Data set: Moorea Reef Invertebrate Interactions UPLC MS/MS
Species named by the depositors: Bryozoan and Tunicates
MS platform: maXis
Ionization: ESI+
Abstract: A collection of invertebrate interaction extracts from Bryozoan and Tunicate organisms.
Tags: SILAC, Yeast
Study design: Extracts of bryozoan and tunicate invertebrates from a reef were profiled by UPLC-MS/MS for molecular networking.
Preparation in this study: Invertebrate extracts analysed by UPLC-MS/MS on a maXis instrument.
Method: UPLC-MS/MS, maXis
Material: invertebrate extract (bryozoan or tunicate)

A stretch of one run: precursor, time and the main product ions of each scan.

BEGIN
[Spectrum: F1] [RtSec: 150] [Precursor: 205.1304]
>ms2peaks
167.0382=549
154.9545=618
138.9657=1000
124.9728=471
120.9554=853
116.9330=480
106.9647=598
104.9583=490
97.9556=490
88.9540=637
END

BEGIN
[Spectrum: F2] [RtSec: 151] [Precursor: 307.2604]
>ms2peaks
270.9217=362
269.9110=377
263.9084=577
250.8658=385
234.9596=362
227.8853=1000
213.9192=400
193.0251=369
178.9179=385
125.0195=369
END

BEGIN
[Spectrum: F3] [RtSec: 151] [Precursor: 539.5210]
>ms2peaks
514.8823=474
507.9952=474
507.4953=1000
498.4862=737
466.8768=447
451.4859=895
442.4966=465
428.8571=562
417.9404=562
395.4761=807
END

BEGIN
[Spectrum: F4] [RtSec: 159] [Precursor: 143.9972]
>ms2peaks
138.9485=1000
135.9382=430
END

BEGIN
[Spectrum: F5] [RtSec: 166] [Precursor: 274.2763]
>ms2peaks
255.9097=361
252.9244=361
249.9315=340
239.9337=333
234.9495=721
216.9381=517
199.0908=476
198.9290=1000
182.9418=347
133.0712=428
END

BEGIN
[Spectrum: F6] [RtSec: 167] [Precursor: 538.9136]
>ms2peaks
516.5046=500
500.6935=593
499.4926=741
498.4948=907
491.1662=519
480.4875=537
464.8839=621
461.9056=611
451.4909=1000
388.0050=593
END

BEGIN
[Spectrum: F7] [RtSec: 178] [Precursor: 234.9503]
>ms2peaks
234.9486=1000
218.1141=440
198.9273=525
194.9504=369
192.9532=447
171.0854=766
149.0136=404
139.9538=376
100.9885=397
98.9819=426
END

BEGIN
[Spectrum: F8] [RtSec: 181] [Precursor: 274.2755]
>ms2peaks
234.9517=1000
216.9422=670
198.9952=640
198.9272=640
173.9487=540
173.9277=600
170.9669=460
158.9238=980
139.0682=510
80.9597=620
END

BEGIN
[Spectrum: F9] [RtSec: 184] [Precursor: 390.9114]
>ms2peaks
365.1235=388
354.8859=674
345.0736=364
336.8748=357
334.8504=473
320.9019=380
318.9239=403
305.3537=380
303.8853=395
149.0247=1000
END

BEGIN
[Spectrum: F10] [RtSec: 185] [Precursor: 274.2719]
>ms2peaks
244.9349=259
234.9513=1000
231.9417=299
216.9395=402
205.0761=299
198.9559=448
198.9265=356
194.9088=672
168.9279=264
152.9483=270
END

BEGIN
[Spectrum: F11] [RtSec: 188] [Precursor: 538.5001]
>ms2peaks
516.5045=355
508.0055=536
507.4903=774
498.4930=1000
480.4912=645
452.0034=335
446.8621=536
443.8371=361
386.4667=335
115.0332=355
END

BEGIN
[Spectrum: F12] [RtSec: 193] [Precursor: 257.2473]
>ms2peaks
254.9433=554
236.9489=576
236.8872=609
212.9171=1000
205.9716=565
200.9106=543
198.9109=674
158.9289=630
133.0093=543
97.9892=522
END

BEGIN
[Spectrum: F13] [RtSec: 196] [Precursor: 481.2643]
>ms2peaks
481.2592=1000
460.8543=314
428.8473=292
388.3535=282
361.8738=346
342.8789=261
340.8930=266
336.8618=303
249.0454=282
141.0501=314
END

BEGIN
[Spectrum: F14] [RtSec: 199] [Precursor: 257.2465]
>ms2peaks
252.9559=565
234.9428=652
228.1017=554
218.9359=1000
208.9323=641
198.9185=674
181.9825=587
178.9446=533
131.0005=565
100.9906=533
END

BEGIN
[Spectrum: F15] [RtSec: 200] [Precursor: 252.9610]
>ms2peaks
252.9575=307
236.9453=181
234.9489=1000
216.9290=357
213.9208=194
208.1265=152
198.9287=349
193.9576=157
147.1211=157
122.0947=147
END

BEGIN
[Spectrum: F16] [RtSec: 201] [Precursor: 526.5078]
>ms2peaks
416.8474=672
407.4393=812
407.3430=1000
384.9117=688
355.6764=656
341.9071=969
326.3619=656
253.8486=688
130.9982=859
97.9930=797
END

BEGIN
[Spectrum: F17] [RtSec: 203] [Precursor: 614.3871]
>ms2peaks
482.8873=414
398.2696=450
353.0031=351
346.9196=360
314.1043=549
296.9389=378
256.9923=432
159.0641=1000
133.9812=522
130.1073=423
END

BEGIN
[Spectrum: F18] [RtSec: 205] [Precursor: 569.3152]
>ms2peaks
569.3128=1000
478.9791=432
474.7010=441
441.7858=432
439.3102=487
437.8399=369
404.2059=532
386.8692=387
377.8309=441
376.8805=496
END

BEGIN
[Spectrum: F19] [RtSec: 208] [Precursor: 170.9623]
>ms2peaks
170.9622=329
157.0936=335
152.9501=658
148.0176=315
135.9498=322
134.9407=1000
124.9750=409
120.0462=362
116.9307=349
62.9496=295
END

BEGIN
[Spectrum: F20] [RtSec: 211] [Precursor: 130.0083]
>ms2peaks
118.9266=1000
116.9330=898
96.5121=979
69.3338=918
END

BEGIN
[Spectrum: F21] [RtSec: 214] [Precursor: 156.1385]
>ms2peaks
152.9656=449
142.9840=475
134.9809=593
134.9402=500
124.9706=441
120.9393=644
116.9307=737
115.9673=432
97.9590=1000
45.9782=576
END

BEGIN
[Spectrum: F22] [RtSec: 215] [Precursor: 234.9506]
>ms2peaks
234.9494=1000
218.9413=415
216.9421=602
216.9234=636
213.9370=508
198.9169=424
182.9677=449
174.9286=398
131.0006=390
123.0438=390
END

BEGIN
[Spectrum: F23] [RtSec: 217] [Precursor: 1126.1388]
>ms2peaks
1060.7472=163
988.5099=198
981.0948=163
932.5687=185
808.6769=194
302.7249=198
223.1395=234
206.1330=229
205.1274=1000
205.0824=181
END

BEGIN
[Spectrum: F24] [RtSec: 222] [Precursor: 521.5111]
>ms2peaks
508.4893=303
507.4945=351
498.9957=324
498.4897=511
461.0206=314
451.4943=1000
408.2548=372
395.4838=452
348.9845=282
311.9367=287
END

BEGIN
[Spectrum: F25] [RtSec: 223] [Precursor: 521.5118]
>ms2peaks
507.4967=361
498.4895=484
480.4817=413
451.9902=536
451.4957=1000
442.4973=348
426.8271=348
398.8534=355
395.4817=465
371.3714=355
END

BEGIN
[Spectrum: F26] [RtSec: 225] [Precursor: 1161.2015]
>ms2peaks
1008.6724=61
957.6684=96
955.6937=87
930.3286=108
929.5886=134
833.7778=140
655.2523=137
241.1959=370
240.1909=1000
239.0286=76
END

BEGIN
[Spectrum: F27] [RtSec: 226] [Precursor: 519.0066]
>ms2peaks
507.9929=944
507.5036=1000
498.2178=556
480.5438=537
451.4898=713
442.4723=528
436.8173=935
424.9682=519
420.8123=509
359.9697=621
END

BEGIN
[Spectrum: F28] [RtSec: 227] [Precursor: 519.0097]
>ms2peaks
507.5048=1000
502.1010=458
498.4948=800
488.4811=500
480.4712=558
451.4976=408
417.8516=417
414.8120=475
405.7555=458
395.4796=783
END

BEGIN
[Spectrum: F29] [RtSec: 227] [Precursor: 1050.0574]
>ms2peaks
944.0966=253
943.9785=260
867.6444=240
758.2563=253
558.3359=233
135.0564=260
130.0589=307
129.0515=1000
127.0749=293
126.0272=333
END

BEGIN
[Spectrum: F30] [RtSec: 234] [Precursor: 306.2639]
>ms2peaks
272.9673=273
269.9279=277
244.2254=1000
227.8797=414
215.0703=286
146.1164=573
134.9395=241
132.1021=691
115.0973=236
72.0496=250
END
